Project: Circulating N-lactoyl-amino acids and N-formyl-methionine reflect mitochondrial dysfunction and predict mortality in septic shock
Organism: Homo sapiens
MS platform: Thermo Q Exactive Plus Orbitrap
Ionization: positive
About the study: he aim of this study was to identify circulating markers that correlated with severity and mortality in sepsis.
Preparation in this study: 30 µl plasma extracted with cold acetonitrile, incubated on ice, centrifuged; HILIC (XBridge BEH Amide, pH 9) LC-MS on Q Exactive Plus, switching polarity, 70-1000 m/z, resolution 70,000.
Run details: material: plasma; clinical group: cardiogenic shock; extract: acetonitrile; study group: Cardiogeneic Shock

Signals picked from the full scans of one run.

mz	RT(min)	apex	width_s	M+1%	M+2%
756.553	1.54	5.8e6	6	45	-
772.585	1.54	2.5e6	7	43	-
184.073	1.54	2.3e6	10	-	-
87.174	1.54	2.3e6	7	-	-
693.458	1.54	1.9e6	6	70	-
758.570	1.56	2.0e8	7	46	-
760.584	1.56	1.0e8	8	41	11
786.600	1.56	3.7e7	7	46	16
738.492	1.56	2.4e7	6	80	-
716.478	1.56	2.0e7	6	78	-
84.284	1.56	1.2e7	6	-	-
732.553	1.56	8.0e6	6	48	-
84.508	1.56	4.4e6	6	-	-
737.484	1.56	3.1e6	6	79	-
715.470	1.56	2.9e6	6	61	-
703.470	1.56	2.3e6	6	88	-
681.458	1.56	2.0e6	8	63	-
782.518	1.58	3.0e7	6	79	-
760.506	1.58	2.8e7	5	82	-
156.102	1.58	7.3e6	5	-	-
542.366	1.58	6.3e6	6	72	-
781.510	1.58	3.9e6	6	81	-
747.497	1.58	3.4e6	6	80	-
725.484	1.58	3.4e6	6	65	-
759.499	1.58	3.2e6	6	113	-
734.568	1.58	3.1e6	8	40	-
769.510	1.58	2.9e6	6	94	-
593.405	1.58	2.2e6	5	52	-
527.690	1.58	2.0e6	6	84	-
571.716	1.60	2.6e7	6	93	-
804.530	1.60	2.6e7	6	88	-
826.544	1.60	2.3e7	6	86	-
848.557	1.60	1.9e7	6	88	-
557.041	1.60	1.5e7	5	80	-
563.045	1.60	3.4e6	5	62	-
803.523	1.60	3.3e6	7	74	-
571.044	1.60	3.2e6	6	63	-
791.523	1.60	2.9e6	6	91	-
813.536	1.60	2.8e6	5	85	-
825.536	1.60	2.4e6	6	119	-
